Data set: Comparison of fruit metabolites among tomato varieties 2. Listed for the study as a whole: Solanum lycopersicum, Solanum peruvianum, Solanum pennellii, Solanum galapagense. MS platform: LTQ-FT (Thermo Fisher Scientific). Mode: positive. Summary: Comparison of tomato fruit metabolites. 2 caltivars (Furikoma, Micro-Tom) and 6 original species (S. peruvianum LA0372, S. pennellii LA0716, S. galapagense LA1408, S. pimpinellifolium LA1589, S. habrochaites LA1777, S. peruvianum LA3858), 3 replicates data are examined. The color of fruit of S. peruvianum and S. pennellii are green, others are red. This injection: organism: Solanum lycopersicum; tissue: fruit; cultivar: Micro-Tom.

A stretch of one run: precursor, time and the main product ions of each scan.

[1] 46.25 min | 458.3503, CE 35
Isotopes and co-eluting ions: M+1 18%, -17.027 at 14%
441.133 999

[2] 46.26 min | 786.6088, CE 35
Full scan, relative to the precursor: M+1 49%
267.200 99
503.309 122
504.442 597
548.312 84
553.311 362
554.566 837
575.546 114
583.624 97
601.506 118
624.390 132
645.347 999
670.334 241
679.895 130
688.428 81
699.708 143
740.303 129
750.346 146
768.311 613

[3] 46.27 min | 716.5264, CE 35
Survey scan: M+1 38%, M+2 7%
575.441 999

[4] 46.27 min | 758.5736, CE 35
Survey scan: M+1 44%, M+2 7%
319.254 138
428.989 161
478.372 837
479.571 125
496.203 685
502.331 999
503.721 209
572.842 324
573.618 172
575.478 140
577.609 126
591.450 98
616.460 256
617.179 402
617.845 176
630.043 112
736.491 106
740.088 302

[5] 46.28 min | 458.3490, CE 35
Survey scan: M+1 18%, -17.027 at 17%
441.113 999

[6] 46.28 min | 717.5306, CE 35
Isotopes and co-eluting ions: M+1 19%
575.499 107
576.420 999

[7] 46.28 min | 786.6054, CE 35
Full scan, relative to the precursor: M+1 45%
456.468 91
504.379 559
506.381 90
522.398 340
524.438 99
548.330 338
553.628 999
554.391 201
575.279 110
601.379 167
626.457 128
644.432 394
645.564 693
714.928 103
724.805 259
740.569 93
767.792 106
768.464 353

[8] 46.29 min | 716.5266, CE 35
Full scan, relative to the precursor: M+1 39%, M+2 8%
575.477 999

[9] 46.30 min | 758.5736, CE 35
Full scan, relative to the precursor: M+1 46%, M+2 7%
263.272 167
414.246 238
443.185 200
473.257 144
478.556 572
496.363 999
501.272 346
502.440 894
562.272 151
573.378 167
607.969 494
617.410 506
624.840 531
660.824 198
670.335 153
678.674 280
736.331 268
743.525 264

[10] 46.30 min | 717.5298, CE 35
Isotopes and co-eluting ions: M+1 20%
575.587 129
576.441 999

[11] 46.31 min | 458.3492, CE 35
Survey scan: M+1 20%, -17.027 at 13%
441.134 999

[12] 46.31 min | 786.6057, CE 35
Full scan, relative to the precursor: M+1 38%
502.331 306
504.252 328
520.427 61
522.319 390
553.879 999
554.602 292
583.302 78
601.595 102
603.627 81
616.121 88
627.220 169
645.441 751
688.453 57
691.372 91
725.261 64
740.235 83
750.349 185
768.434 505

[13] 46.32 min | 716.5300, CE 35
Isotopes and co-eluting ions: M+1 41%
575.409 999

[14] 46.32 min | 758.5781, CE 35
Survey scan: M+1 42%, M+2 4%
388.689 74
440.341 97
445.176 57
478.463 999
492.047 48
496.415 332
502.242 623
520.035 43
573.472 189
575.692 66
601.420 120
617.231 71
617.859 116
660.465 53
716.365 130

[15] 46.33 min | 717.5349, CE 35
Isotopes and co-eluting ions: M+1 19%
575.603 120
576.436 999

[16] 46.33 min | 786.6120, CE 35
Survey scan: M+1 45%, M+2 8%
478.566 87
502.497 131
504.395 516
506.449 126
521.778 110
522.467 298
523.566 106
553.489 769
554.374 362
626.307 104
644.314 999
645.485 497
696.897 87
704.986 95
724.433 85
750.264 124
767.239 261
768.172 283

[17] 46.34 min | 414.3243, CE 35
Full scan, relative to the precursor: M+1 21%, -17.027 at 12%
345.959 61
397.086 999

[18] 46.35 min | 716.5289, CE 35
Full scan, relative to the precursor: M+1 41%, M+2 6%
575.435 999

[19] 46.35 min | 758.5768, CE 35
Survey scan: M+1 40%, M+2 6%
400.237 62
414.977 62
461.927 43
478.412 267
496.319 807
502.267 999
503.445 47
520.331 127
529.540 102
550.039 87
573.584 411
575.237 169
586.468 72
637.184 56
670.550 59
699.654 69
711.541 81
740.083 65

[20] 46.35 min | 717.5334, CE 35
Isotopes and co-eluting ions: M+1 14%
575.574 94
576.468 999

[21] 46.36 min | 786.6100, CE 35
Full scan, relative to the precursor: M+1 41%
294.206 125
502.540 115
504.476 431
523.471 103
524.391 84
545.147 138
548.033 206
553.634 999
601.466 183
603.326 155
643.376 134
644.239 185
645.379 784
658.590 87
668.691 98
740.563 202
748.333 110
768.617 213

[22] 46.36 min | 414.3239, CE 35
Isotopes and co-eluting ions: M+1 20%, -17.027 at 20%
345.977 64
397.085 999

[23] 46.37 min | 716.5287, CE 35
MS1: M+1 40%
575.479 999

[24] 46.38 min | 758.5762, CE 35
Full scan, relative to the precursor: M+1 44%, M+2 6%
281.279 68
391.012 165
439.327 178
455.169 67
478.464 669
496.276 999
502.435 780
520.244 76
573.575 223
575.598 140
576.482 361
577.757 332
608.031 457
616.637 110
618.028 216
736.969 561
740.242 62

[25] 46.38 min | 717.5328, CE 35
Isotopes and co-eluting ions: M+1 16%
575.712 177
576.479 999

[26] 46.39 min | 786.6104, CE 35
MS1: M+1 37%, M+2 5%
296.031 81
478.775 75
502.364 147
504.409 276
522.401 303
545.062 145
553.708 501
575.729 74
601.495 196
603.338 110
643.318 76
644.581 313
645.408 999
717.367 73
725.402 88
740.461 115
749.846 77
768.296 241

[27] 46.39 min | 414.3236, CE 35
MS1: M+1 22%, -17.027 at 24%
345.981 71
397.140 999

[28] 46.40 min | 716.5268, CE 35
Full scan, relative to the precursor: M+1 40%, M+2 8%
575.460 999

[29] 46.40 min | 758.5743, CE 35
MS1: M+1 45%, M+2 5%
333.907 130
385.075 139
429.096 178
441.100 111
443.361 284
453.325 92
478.574 999
488.394 106
496.440 882
502.335 956
503.182 116
509.558 101
573.301 252
575.031 220
575.848 130
599.826 159
617.378 90
739.961 172

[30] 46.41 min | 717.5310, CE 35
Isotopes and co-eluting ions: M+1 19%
575.965 475
576.592 999

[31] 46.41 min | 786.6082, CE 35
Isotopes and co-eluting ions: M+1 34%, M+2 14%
291.230 69
322.238 74
388.141 48
488.976 55
490.383 43
502.313 103
504.310 101
548.429 67
553.682 999
554.454 230
575.417 115
599.533 46
601.316 53
644.010 168
645.394 459
688.461 101
740.662 51
768.223 307

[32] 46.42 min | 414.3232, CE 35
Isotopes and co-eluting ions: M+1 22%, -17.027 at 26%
345.937 388
397.070 999

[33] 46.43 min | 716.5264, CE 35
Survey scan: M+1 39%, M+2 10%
575.434 999

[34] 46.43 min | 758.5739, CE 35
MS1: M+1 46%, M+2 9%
320.385 140
401.372 138
478.426 640
495.585 113
496.256 544
502.494 999
520.452 91
573.370 183
575.662 261
617.281 219
629.642 309
634.878 147
660.928 116
678.704 120
701.293 95
711.977 118
736.479 96
739.705 179

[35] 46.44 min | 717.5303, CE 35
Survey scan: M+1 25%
575.504 103
576.410 999

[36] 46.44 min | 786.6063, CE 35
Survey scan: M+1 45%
313.360 85
502.271 144
504.494 601
505.613 121
520.342 88
522.087 533
524.821 102
553.709 906
554.695 308
601.641 166
627.568 119
644.513 202
645.508 999
668.460 155
712.043 93
743.100 143
750.224 168
768.419 704

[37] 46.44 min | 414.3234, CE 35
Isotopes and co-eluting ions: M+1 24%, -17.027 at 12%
345.948 202
397.118 999

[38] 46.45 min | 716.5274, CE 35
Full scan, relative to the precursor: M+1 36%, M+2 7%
575.462 999

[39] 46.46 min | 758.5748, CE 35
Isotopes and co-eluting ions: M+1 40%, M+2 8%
261.241 198
419.059 331
478.239 691
496.475 960
502.312 999
519.516 149
559.066 420
573.351 420
575.622 326
576.602 194
616.925 613
617.608 510
618.497 184
629.950 611
671.260 190
712.336 279
714.313 261
734.078 407

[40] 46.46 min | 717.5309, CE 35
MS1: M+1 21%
576.325 999

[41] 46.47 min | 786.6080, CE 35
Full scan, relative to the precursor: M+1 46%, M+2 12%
331.786 95
450.483 99
502.409 117
504.527 641
522.394 439
554.028 816
554.776 96
575.435 96
601.347 116
626.966 146
643.076 122
645.247 999
645.856 89
697.457 153
725.518 205
740.992 94
759.725 120
768.578 611

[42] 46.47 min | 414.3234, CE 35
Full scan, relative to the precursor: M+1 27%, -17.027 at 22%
345.950 147
397.109 999

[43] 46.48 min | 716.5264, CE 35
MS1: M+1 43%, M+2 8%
575.447 999

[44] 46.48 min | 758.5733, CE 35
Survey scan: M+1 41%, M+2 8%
299.192 674
350.236 464
474.320 155
478.501 999
479.566 354
481.356 284
496.466 206
502.346 921
519.306 255
540.348 248
573.246 841
574.813 297
575.557 374
608.527 528
617.515 369
712.400 245
736.450 152
740.429 207

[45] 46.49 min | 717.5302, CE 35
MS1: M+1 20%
575.671 137
576.491 999

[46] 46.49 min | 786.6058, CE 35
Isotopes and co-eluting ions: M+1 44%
428.438 129
504.441 692
522.112 316
543.242 107
553.394 999
554.204 307
601.569 154
627.408 189
643.517 196
644.589 103
645.485 475
665.149 101
679.420 81
697.158 165
725.422 138
745.527 82
764.226 87
768.557 318

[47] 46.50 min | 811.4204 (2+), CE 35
666.413 165
680.340 640
723.132 164
728.050 58
736.446 235
737.057 999
788.299 133
788.916 66
793.177 64
793.968 53
802.168 44
1065.488 50
1066.495 68
1164.419 80
1165.491 207
1166.553 58
1222.555 62

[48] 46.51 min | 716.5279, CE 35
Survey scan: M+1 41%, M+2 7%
575.381 999

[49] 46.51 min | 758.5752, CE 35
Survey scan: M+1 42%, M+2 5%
419.471 77
428.023 103
465.034 97
478.297 999
480.473 114
496.331 687
502.391 959
504.433 94
573.529 350
602.380 138
607.430 248
617.473 116
642.375 235
660.365 249
715.376 395
726.463 158
735.472 71
740.182 130

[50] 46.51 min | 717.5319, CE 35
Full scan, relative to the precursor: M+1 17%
575.755 172
576.463 999

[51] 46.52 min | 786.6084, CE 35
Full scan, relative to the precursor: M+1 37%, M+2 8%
460.384 199
502.300 111
504.235 495
522.301 252
553.578 999
554.841 116
575.595 188
601.414 232
644.565 178
645.557 607
697.266 236
706.431 130
716.628 162
732.520 116
740.325 159
750.538 161
768.271 374
768.924 145

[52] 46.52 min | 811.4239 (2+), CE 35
666.345 165
680.230 519
681.065 137
722.793 108
723.482 64
728.107 59
736.771 999
737.471 387
788.310 174
789.041 87
793.626 134
995.535 45
1066.495 102
1164.562 94
1165.509 233
1166.523 70
1221.638 44
1222.614 77

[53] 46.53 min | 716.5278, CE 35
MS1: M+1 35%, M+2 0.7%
575.405 999

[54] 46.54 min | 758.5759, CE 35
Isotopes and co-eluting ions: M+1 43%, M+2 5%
373.129 119
410.273 105
422.118 112
441.113 123
443.068 86
478.439 575
496.483 299
502.396 999
525.379 112
575.768 182
576.595 220
602.535 160
606.899 82
616.486 82
617.580 230
660.498 162
683.648 377
712.347 302

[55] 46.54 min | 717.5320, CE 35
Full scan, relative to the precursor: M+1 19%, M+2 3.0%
575.509 123
576.413 999

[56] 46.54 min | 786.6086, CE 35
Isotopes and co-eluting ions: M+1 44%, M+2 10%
503.422 183
504.308 245
522.455 411
530.162 112
547.834 377
553.539 999
554.615 129
601.512 133
603.519 120
627.382 122
643.708 115
645.392 633
657.774 136
678.860 106
697.429 474
725.342 155
751.013 270
768.355 364

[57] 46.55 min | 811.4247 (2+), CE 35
666.386 167
680.370 689
681.487 49
722.946 164
728.437 48
736.753 999
737.461 338
788.333 166
789.053 97
793.688 126
802.156 43
1066.487 74
1164.633 122
1165.550 183
1166.549 62
1221.592 41
1222.554 86

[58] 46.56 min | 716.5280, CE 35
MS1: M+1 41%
575.424 999

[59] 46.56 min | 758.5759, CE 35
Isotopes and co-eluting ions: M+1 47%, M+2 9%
263.278 162
357.777 234
421.168 291
443.375 255
478.359 999
479.411 78
488.070 49
496.386 699
502.443 744
575.529 115
595.980 57
617.225 56
642.233 70
660.677 97
687.499 189
712.554 172
716.465 210
740.338 198

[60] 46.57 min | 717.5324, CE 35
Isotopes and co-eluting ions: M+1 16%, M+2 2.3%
575.635 151
576.440 999
